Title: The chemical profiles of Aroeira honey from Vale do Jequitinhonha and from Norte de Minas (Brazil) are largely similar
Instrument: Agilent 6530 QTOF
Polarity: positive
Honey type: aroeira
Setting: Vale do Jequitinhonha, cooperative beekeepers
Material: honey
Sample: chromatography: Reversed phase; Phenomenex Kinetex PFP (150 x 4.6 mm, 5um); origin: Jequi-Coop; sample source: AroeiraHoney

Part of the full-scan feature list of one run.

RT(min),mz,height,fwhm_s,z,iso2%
1.26,233.136,1.0e3,4,-,-
1.26,244.942,1.7e3,19,-,-
1.26,193.928,1.2e3,6,-,-
1.29,241.942,1.8e3,6,-,-
1.29,209.048,9.5e2,3,-,-
1.30,250.087,1.9e3,20,-,-
1.32,297.239,9.8e2,9,-,-
1.33,149.059,1.9e3,12,-,-
1.33,132.101,1.1e3,18,-,-
1.34,129.055,1.7e3,18,-,-
1.36,331.325,1.5e3,4,-,-
1.36,338.339,9.7e2,4,-,-
1.37,122.949,9.8e2,7,-,-
1.37,116.995,1.1e3,6,-,-
1.38,110.071,2.1e3,21,-,-
1.39,109.029,1.8e3,20,-,-
1.39,218.934,1.1e3,7,-,-
1.40,382.148,1.9e3,54,-,-
1.40,104.009,1.7e3,13,-,-
1.41,166.956,1.4e3,4,-,-
1.41,114.066,1.2e3,19,-,-
1.42,136.891,9.3e2,4,-,-
1.42,154.975,1.7e3,8,-,-
1.43,116.930,1.2e3,13,-,-
1.44,165.902,9.7e2,6,-,-
1.45,353.305,1.2e3,8,-,-
1.46,104.105,9.4e2,4,-,-
1.48,234.906,1.0e3,6,-,-
1.49,129.057,1.2e3,3,-,-
1.49,136.064,1.0e3,5,-,-
1.50,146.097,9.2e2,11,-,-
1.51,102.128,9.6e2,7,-,-
1.51,144.104,9.2e2,6,-,-
1.52,218.931,1.1e3,5,-,-
1.52,134.942,9.9e2,26,-,-
1.53,125.930,1.1e3,5,-,-
1.53,240.943,2.6e3,33,-,-
1.53,115.930,9.2e2,22,-,-
1.54,216.122,1.2e3,6,-,-
1.56,157.010,1.2e3,7,-,-
1.56,165.904,1.0e3,5,-,-
1.57,244.941,1.8e3,13,-,-
1.57,102.944,1.3e3,12,-,-
1.57,132.003,1.1e3,20,-,-
1.57,311.142,9.7e2,12,-,-
1.58,243.941,1.0e3,4,-,-
1.58,133.066,9.9e2,3,-,-
1.59,141.000,1.6e3,4,-,-
1.59,168.950,1.2e3,9,-,-
1.59,127.073,1.1e3,30,-,-
1.59,234.907,9.4e2,9,-,-
1.60,331.317,9.6e2,3,-,-
1.61,309.123,9.2e2,23,-,-
1.62,132.102,1.0e3,22,-,-
1.63,126.988,9.5e2,3,-,-
1.64,106.972,1.5e3,46,-,-
1.64,157.007,1.1e3,11,-,-
1.65,122.968,2.4e3,27,-,-
1.65,125.928,1.3e3,3,-,-
1.65,207.033,1.0e3,5,-,-
1.66,109.943,1.9e3,3,-,-
1.66,329.173,1.9e3,8,-,-
1.66,105.034,1.8e3,9,-,-
1.66,315.157,1.8e3,5,-,-
1.66,150.112,1.5e3,9,-,-
1.66,311.140,1.3e3,5,-,-
1.66,213.186,1.1e3,6,-,-
1.66,107.086,1.1e3,3,-,-
1.66,259.205,9.7e2,7,-,-
1.66,263.235,9.6e2,4,-,-
1.66,285.221,9.4e2,11,-,-
1.67,273.186,1.7e3,15,-,-
1.67,273.220,1.3e3,6,-,-
1.67,331.320,1.3e3,14,-,-
1.67,255.269,1.1e3,4,-,-
1.67,271.205,9.6e2,7,-,-
1.67,257.249,9.5e2,5,-,-
1.68,297.240,1.7e3,9,-,-
1.69,138.964,3.8e3,52,-,-
1.69,243.942,1.0e3,3,-,-
1.69,130.008,1.4e3,3,-,-
1.69,102.014,1.2e3,3,-,-
1.69,158.002,1.1e3,4,-,-
1.69,127.072,9.5e2,4,-,-
1.70,141.958,1.3e3,14,-,-
1.70,123.117,9.8e2,8,-,-
1.71,116.931,1.2e3,27,-,-
1.71,154.976,1.1e3,5,-,-
1.72,193.930,1.7e3,12,-,-
1.72,168.949,1.3e3,4,-,-
1.74,100.933,1.7e3,29,-,-
1.75,240.943,2.6e3,30,-,-
1.76,250.087,1.4e3,17,-,-
1.76,338.343,1.1e3,29,-,-
1.76,144.103,9.5e2,5,-,-
1.77,140.956,3.0e3,46,-,-
1.77,315.153,9.3e2,5,-,-
1.78,118.086,2.6e3,55,-,-
1.79,125.928,1.1e3,3,-,-
1.80,151.029,9.3e2,10,-,-
1.80,429.240,9.2e2,24,-,-
1.80,133.065,1.1e3,13,-,-
1.81,168.948,1.1e3,7,-,-
1.83,129.055,1.3e3,16,-,-
1.83,216.122,9.5e2,8,-,-
1.85,104.009,1.7e3,10,-,-
1.86,121.100,9.3e2,9,-,-
1.87,273.185,1.3e3,10,-,-
1.87,198.932,1.2e3,17,-,-
1.87,161.095,1.1e3,2,-,-
1.88,152.980,1.7e3,49,-,-
1.89,137.966,9.3e2,3,-,-
1.90,203.053,3.0e3,56,-,-
1.91,122.947,1.1e3,12,-,-
1.91,113.000,9.3e2,25,-,-
1.91,234.149,1.7e3,12,-,-
1.91,175.920,1.3e3,22,-,-
1.91,273.220,1.1e3,9,-,-
1.93,127.040,1.6e3,12,-,-
1.94,122.096,2.1e3,3,-,-
1.95,150.112,1.1e3,18,-,-
1.95,120.907,1.1e3,7,-,-
1.96,108.916,9.7e2,4,-,-
1.97,149.061,1.9e3,9,-,-
1.97,331.318,9.3e2,5,-,-
1.98,142.906,1.1e3,31,-,-
1.99,133.929,1.5e3,7,-,-
2.00,188.880,1.2e3,12,-,-
2.01,216.943,1.1e3,2,-,-
2.01,331.323,9.7e2,10,-,-
2.02,141.000,1.5e3,4,-,-
2.02,141.960,1.1e3,12,-,-
2.02,141.003,1.6e3,59,-,-
2.02,110.071,1.6e3,16,-,-
2.02,441.803,1.1e3,32,-,-
2.03,371.315,1.4e3,7,-,-
2.03,116.933,1.1e3,6,-,-
2.03,106.993,9.2e2,7,-,-
2.04,244.942,1.8e3,25,-,-
2.05,193.929,1.6e3,15,-,-
2.05,309.125,1.1e3,22,-,-
2.06,233.134,1.1e3,4,-,-
2.07,140.954,2.1e3,5,-,-
2.08,143.056,3.1e3,3,-,-
2.08,104.941,2.3e3,5,-,-
2.08,116.994,1.9e3,3,-,-
2.08,148.954,1.5e3,4,-,-
2.08,441.298,1.2e3,7,-,-
2.08,114.971,1.2e3,5,-,-
2.08,164.971,1.0e3,6,-,-
2.09,234.933,3.9e3,4,-,-
2.09,138.970,3.7e3,2,-,-
2.09,146.959,3.4e3,5,-,-
2.09,214.915,3.3e3,4,-,-
2.09,173.935,3.2e3,3,-,-
2.09,110.959,1.9e3,3,-,-
2.09,249.046,1.7e3,5,-,-
2.09,128.023,1.5e3,5,-,-
2.09,129.022,1.4e3,4,-,-
2.09,126.970,1.4e3,3,-,-
2.09,315.156,1.3e3,22,-,-
2.09,168.956,1.3e3,6,-,-
2.09,164.902,1.3e3,5,-,-
2.09,176.963,1.2e3,3,-,-
2.09,194.930,1.2e3,9,-,-
2.09,203.931,1.1e3,3,-,-
2.09,260.912,1.0e3,2,-,-
2.09,162.904,9.8e2,3,-,-
2.10,188.928,2.9e3,4,-,-
2.10,176.930,1.9e3,4,-,-
2.10,190.911,1.8e3,2,-,-
2.10,145.013,1.8e3,4,-,-
2.10,100.956,1.8e3,9,-,-
2.10,156.961,1.7e3,2,1,-
2.10,236.932,1.7e3,3,-,-
2.10,213.960,1.5e3,3,-,-
2.10,139.973,1.5e3,2,-,-
2.10,179.903,1.5e3,3,-,-
2.10,231.035,1.4e3,4,-,-
2.10,347.136,1.4e3,5,-,-
2.10,168.896,1.4e3,3,-,-
2.10,223.989,1.1e3,3,-,-
2.10,205.930,1.1e3,4,-,-
2.10,141.958,1.0e3,13,-,-
2.10,162.979,9.7e2,5,-,-
2.10,206.884,9.6e2,5,-,-
2.11,204.886,2.3e3,5,-,-
2.11,393.297,2.2e3,31,-,-
2.11,181.903,1.8e3,2,-,-
2.11,329.172,1.7e3,9,-,-
2.11,174.968,1.6e3,4,-,-
2.11,102.973,1.4e3,5,-,-
2.11,192.934,1.3e3,6,-,-
2.11,178.883,1.2e3,5,-,-
2.11,144.973,1.2e3,5,-,-
2.11,107.068,1.1e3,3,-,-
2.11,103.974,1.1e3,6,-,-
2.11,224.906,1.0e3,4,-,-
2.12,161.980,3.7e3,6,1,-
2.12,143.969,3.4e3,6,-,-
2.12,109.943,2.0e3,3,-,-
2.12,133.928,1.9e3,7,-,-
2.12,172.873,1.8e3,4,-,-
2.12,103.944,1.8e3,4,-,-
2.12,297.237,1.2e3,5,-,-
2.12,146.933,1.2e3,6,-,-
2.12,113.059,1.1e3,5,-,-
2.12,105.033,1.1e3,7,-,-
2.12,154.908,1.1e3,5,-,-
2.13,218.929,1.9e3,3,-,-
2.13,297.241,1.2e3,24,-,-
2.13,245.079,9.2e2,7,-,-
2.13,273.186,1.6e3,7,-,-
2.13,110.975,1.2e3,14,-,-
2.13,120.907,1.1e3,4,-,-
2.14,167.033,1.8e3,5,-,-
2.14,924.015,1.2e3,34,-,-
2.14,126.966,1.0e3,5,-,-
2.15,234.148,1.5e3,7,-,-
2.15,175.920,1.2e3,5,-,-
2.15,137.964,9.8e2,6,-,-
2.16,138.964,2.7e3,6,-,-
2.16,140.957,2.4e3,6,-,-
2.16,279.162,1.6e3,6,-,-
2.16,112.956,1.3e3,5,-,-
2.17,116.932,1.5e3,6,-,-
2.17,150.113,1.2e3,4,-,-
2.18,118.086,1.9e3,6,-,-
2.18,109.029,1.6e3,4,-,-
2.18,203.054,1.6e3,5,-,-
2.18,111.045,1.0e3,5,-,-
2.18,241.944,2.2e3,64,-,-
2.18,353.303,1.2e3,42,-,-
2.18,154.973,9.6e2,5,-,-
2.20,274.140,2.9e3,3,-,-
2.21,410.272,1.1e3,7,-,-
2.22,309.166,1.8e3,9,-,-
2.22,579.363,1.2e3,4,-,-
2.22,293.182,9.6e2,5,-,-
2.23,196.875,1.4e3,4,-,-
2.23,190.912,1.5e3,3,-,-
2.23,485.304,1.1e3,6,-,-
2.24,280.819,4.0e3,3,-,-
2.24,336.844,3.5e3,3,-,-
2.24,292.845,3.0e3,2,-,-
2.24,124.923,2.9e3,3,-,-
2.24,282.817,2.9e3,3,-,-
2.24,320.868,1.4e3,3,-,-
2.24,442.796,1.3e3,2,-,-
2.24,214.851,1.3e3,4,-,-
2.24,326.817,1.2e3,3,-,-
2.24,432.770,1.2e3,3,-,-
2.25,457.272,2.3e3,5,1,-
2.25,116.890,1.2e3,3,-,-
2.26,231.988,1.4e3,4,-,-
2.26,471.215,1.2e3,5,-,-
2.26,270.792,9.6e2,2,-,-
2.27,518.136,1.1e3,4,-,-
2.28,409.272,3.3e3,6,-,-
2.28,202.069,3.1e3,3,-,-
2.28,431.240,2.1e3,6,1,-
2.28,126.055,1.5e3,5,-,-
2.29,168.077,1.6e3,5,-,-
2.29,369.278,1.4e3,6,-,-
2.29,116.071,2.7e3,6,-,-
2.29,120.953,2.2e3,7,-,-
2.29,542.148,2.1e3,8,1,-
2.29,204.087,1.6e3,3,-,-
2.29,270.101,1.2e3,3,-,-
2.29,180.085,1.0e3,4,-,-
2.29,152.979,1.0e3,3,-,-
2.30,176.092,3.7e3,3,-,-
2.30,264.103,1.4e3,3,-,-
2.30,202.096,9.4e2,4,-,-
2.30,106.992,9.3e2,6,-,-
2.31,224.113,3.1e3,3,-,-
2.31,349.162,2.3e3,2,-,-
2.31,276.107,1.3e3,4,-,-
2.31,378.072,1.2e3,4,-,-
2.31,194.090,1.2e3,4,-,-
2.31,154.095,1.2e3,6,-,-
2.31,114.094,9.8e2,2,-,-
2.31,260.112,9.7e2,3,-,-
2.32,188.092,3.8e3,5,-,-
2.32,320.138,3.5e3,4,1,-
2.32,312.129,3.5e3,4,1,-
2.32,294.119,2.4e3,3,-,-
2.32,138.963,2.3e3,6,-,-
2.32,254.115,2.1e3,8,-,-
2.32,272.122,2.0e3,12,-,-
2.32,386.162,1.6e3,4,-,-
2.32,218.103,1.2e3,8,-,-
2.32,215.103,1.1e3,5,-,-
2.32,112.086,1.1e3,7,-,-
2.32,309.129,1.0e3,6,-,-
2.32,116.931,9.6e2,5,-,-
2.33,486.180,3.6e3,4,-,-
2.33,526.175,2.3e3,7,-,-
2.33,131.930,2.2e3,6,-,-
2.33,134.892,1.6e3,7,-,-
2.34,118.086,2.3e3,7,-,-
2.34,140.954,2.2e3,8,-,-
2.34,128.951,1.7e3,7,-,-
2.34,166.960,1.3e3,5,-,-
2.34,130.007,9.6e2,4,-,-
2.34,232.133,4.0e3,75,-,-
2.34,124.087,2.6e3,6,-,-
2.34,125.035,1.7e3,6,-,-
2.34,152.071,1.6e3,9,-,-
2.34,244.941,1.6e3,12,-,-
2.34,274.137,1.2e3,4,-,-
2.34,113.964,1.2e3,8,-,-
2.34,106.973,9.3e2,7,-,-
2.35,214.111,9.9e2,4,-,-
2.36,247.129,2.5e3,4,-,-
2.36,109.945,2.1e3,3,-,-
2.36,251.035,2.0e3,2,-,-
2.36,404.095,1.8e3,5,-,-
2.36,390.186,1.8e3,4,-,-
2.36,122.967,1.7e3,6,-,-
2.36,225.035,1.6e3,3,-,-
2.36,351.215,1.5e3,4,-,-
2.36,161.060,1.4e3,3,-,-
2.36,216.124,9.9e2,6,-,-
2.37,265.140,3.9e3,3,-,-
2.37,122.097,3.4e3,3,-,-
2.37,445.088,2.1e3,2,-,-
2.37,229.119,2.1e3,4,-,-
2.37,297.242,1.4e3,4,-,-
2.37,393.298,1.1e3,8,-,-
2.37,271.265,1.1e3,4,-,-
2.37,249.044,1.1e3,2,-,-
2.37,105.035,9.9e2,4,-,-
2.38,279.040,2.9e3,3,-,-
2.38,316.995,2.9e3,4,-,-
2.38,413.266,2.8e3,9,-,-
2.38,278.125,2.6e3,5,-,-
2.38,314.135,2.2e3,3,-,-
2.38,169.008,2.0e3,5,-,-
2.38,301.016,1.9e3,4,-,-
2.38,360.176,1.9e3,6,-,-
2.38,254.997,1.4e3,3,-,-
2.38,440.180,1.1e3,4,-,-
2.39,340.112,3.9e3,8,-,-
2.39,348.129,3.8e3,5,-,-
2.39,451.032,3.8e3,3,-,-
2.39,220.081,3.6e3,6,-,-
2.39,497.058,3.6e3,3,-,-
2.39,244.118,3.2e3,2,-,-
2.39,437.055,3.1e3,2,-,-
2.39,174.077,3.0e3,5,-,-
2.39,428.178,2.9e3,4,-,-
2.39,338.145,2.8e3,3,-,-
2.39,274.091,2.5e3,2,-,-
2.39,332.967,2.3e3,2,-,-
2.39,252.143,2.2e3,3,-,-
2.39,130.992,1.9e3,3,-,-
2.39,524.139,1.9e3,3,-,-
2.39,391.285,1.7e3,8,-,-
2.39,199.034,1.7e3,4,-,-
2.39,398.164,1.7e3,8,-,-
2.39,185.026,1.7e3,3,-,-
2.39,241.945,1.6e3,8,-,-
2.39,453.030,1.5e3,2,-,-
2.39,412.182,1.5e3,5,-,-
2.39,330.120,1.4e3,4,-,-
2.39,212.925,1.3e3,2,-,-
2.40,265.050,3.8e3,3,-,-
2.40,234.990,3.7e3,4,-,-
2.40,216.980,3.7e3,3,-,-
2.40,318.179,3.2e3,5,-,-
2.40,272.963,3.2e3,3,-,-
2.40,126.949,3.1e3,3,-,-
2.40,462.171,2.6e3,11,-,-
2.40,111.055,2.5e3,8,-,-
2.40,205.031,2.3e3,4,-,-
2.40,176.968,2.2e3,4,-,-
2.40,202.107,1.9e3,3,-,-
2.40,458.184,1.8e3,3,-,-
2.40,368.155,1.7e3,8,-,-
2.40,140.022,1.6e3,6,-,-
2.40,388.123,1.5e3,6,-,-
2.40,470.185,1.4e3,9,-,-
2.40,410.165,1.3e3,3,-,-
2.40,432.167,1.3e3,9,-,-
2.40,499.223,1.3e3,7,-,-
2.40,153.038,1.2e3,4,-,-
2.40,510.178,1.1e3,6,-,-
2.40,236.991,9.7e2,2,-,-
2.40,160.098,9.4e2,5,-,-
2.40,263.071,3.4e3,2,-,-
2.40,229.028,3.1e3,3,-,-
2.40,290.124,2.9e3,6,-,-
2.40,124.992,2.9e3,8,-,-
2.40,405.050,2.8e3,4,-,-
2.40,219.048,2.8e3,4,-,-
2.40,488.196,2.6e3,7,-,-
2.40,144.021,2.6e3,3,-,-
2.40,198.969,2.1e3,8,-,-
2.40,495.022,1.6e3,5,-,-
